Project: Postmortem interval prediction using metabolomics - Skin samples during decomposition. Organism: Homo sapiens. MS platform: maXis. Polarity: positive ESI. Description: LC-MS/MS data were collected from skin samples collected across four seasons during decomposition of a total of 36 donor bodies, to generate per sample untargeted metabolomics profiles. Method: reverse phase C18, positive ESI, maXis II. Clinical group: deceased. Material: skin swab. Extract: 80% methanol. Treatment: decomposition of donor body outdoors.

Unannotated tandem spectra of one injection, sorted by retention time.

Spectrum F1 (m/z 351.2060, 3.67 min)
109.0559/487
149.0609/266
163.1172/354
171.0709/373
172.0884/455
177.0688/335
193.1200/240
203.1562/291
205.1208/215
207.1046/468
211.0666/291
213.1167/360
229.0805/266
245.0743/240
249.0167/266
255.0016/443
264.1640/266
271.2459/221
283.0794/430
299.1511/240
304.2057/253
309.1340/259
333.1451/423
333.2029/228
334.2968/291
345.1095/304
349.1203/373
349.1669/999

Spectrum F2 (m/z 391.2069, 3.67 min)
149.0230/161
169.0914/252
197.0221/100
205.1338/183
222.0490/147
228.1359/85
233.0267/105
233.0843/274
235.2007/107
245.1184/105
248.1526/156
249.1449/117
251.1128/103
261.1374/156
269.0824/112
292.1898/132
307.0751/120
333.1329/100
333.2990/105
338.1700/130
353.2107/134
369.1665/122
373.1937/259
386.1525/181
389.1771/232
389.2556/999
389.4397/103
391.2123/794

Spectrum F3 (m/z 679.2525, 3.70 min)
337.1046/624
338.1022/73
365.1359/999
365.1898/38
366.1382/223
367.1357/32
421.2129/31

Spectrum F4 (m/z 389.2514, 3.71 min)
141.1028/73
149.0199/109
150.0484/81
153.0871/75
156.1048/82
157.0934/161
166.0461/76
167.0723/179
189.1109/69
191.1494/79
206.1095/79
227.1233/69
229.0685/95
231.0367/82
233.0217/72
233.0826/154
270.0755/85
278.0650/76
304.0758/70
320.2094/106
333.1583/86
341.1425/133
345.1623/78
352.1074/76
364.1939/72
371.1522/106
387.1315/212
389.2518/999

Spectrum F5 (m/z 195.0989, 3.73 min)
109.1012/21
167.0580/21
179.1013/21
190.0818/8
195.0990/999

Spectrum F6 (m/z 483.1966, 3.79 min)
118.0901/247
141.0701/221
193.0956/190
206.0216/212
210.0690/180
222.1195/171
240.0220/152
240.0800/145
245.0549/180
247.0338/168
249.0355/205
251.2010/117
252.0851/164
254.1898/161
264.0875/278
265.0220/142
305.1237/202
309.2025/269
336.1833/120
412.2507/123
422.2216/218
427.2207/145
440.0086/136
463.1606/168
465.2545/202
481.0621/155
481.3197/123
483.1941/999

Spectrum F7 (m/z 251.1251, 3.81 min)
164.1398/711
166.0816/795
183.8494/305
191.0978/643
235.1326/880
235.1683/829
249.1147/999

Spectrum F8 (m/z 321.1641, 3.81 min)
105.0321/421
173.1321/460
178.0887/776
180.9062/237
201.0807/539
245.0786/473
261.1036/263
285.1455/644
305.2101/999
319.1585/789

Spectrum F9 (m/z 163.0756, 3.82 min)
105.0298/189
120.0702/88
145.0883/76
163.0791/999

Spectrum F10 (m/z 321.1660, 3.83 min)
94.0584/464
117.0873/453
177.0968/402
183.1068/587
183.1545/196
192.0306/278
192.2468/268
197.9988/196
204.0510/371
205.0480/309
222.9821/278
241.1137/711
247.1273/495
257.1909/505
259.1207/464
260.1006/567
261.0925/999
265.1720/247
303.2030/350
319.1378/567
319.1618/381
319.2260/309

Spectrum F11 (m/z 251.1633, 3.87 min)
117.0942/94
135.0829/199
181.0956/103
189.1280/148
202.0930/171
207.1723/96
233.1917/98
234.9352/45
235.1916/113
241.7775/42
245.0633/98
248.0902/91
249.1778/33
251.1600/999

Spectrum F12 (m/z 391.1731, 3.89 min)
100.0200/74
113.0947/73
149.0188/78
181.0393/63
195.0911/61
195.1281/61
203.1263/62
207.1072/73
213.1143/62
217.1565/117
231.1079/58
233.0984/74
238.9849/89
242.1673/94
245.0692/67
245.1201/86
246.1396/94
277.1326/62
279.1644/65
301.0786/66
313.1710/105
355.1675/113
371.1822/80
373.2165/170
383.1508/61
389.1470/77
389.1848/97
391.1768/999
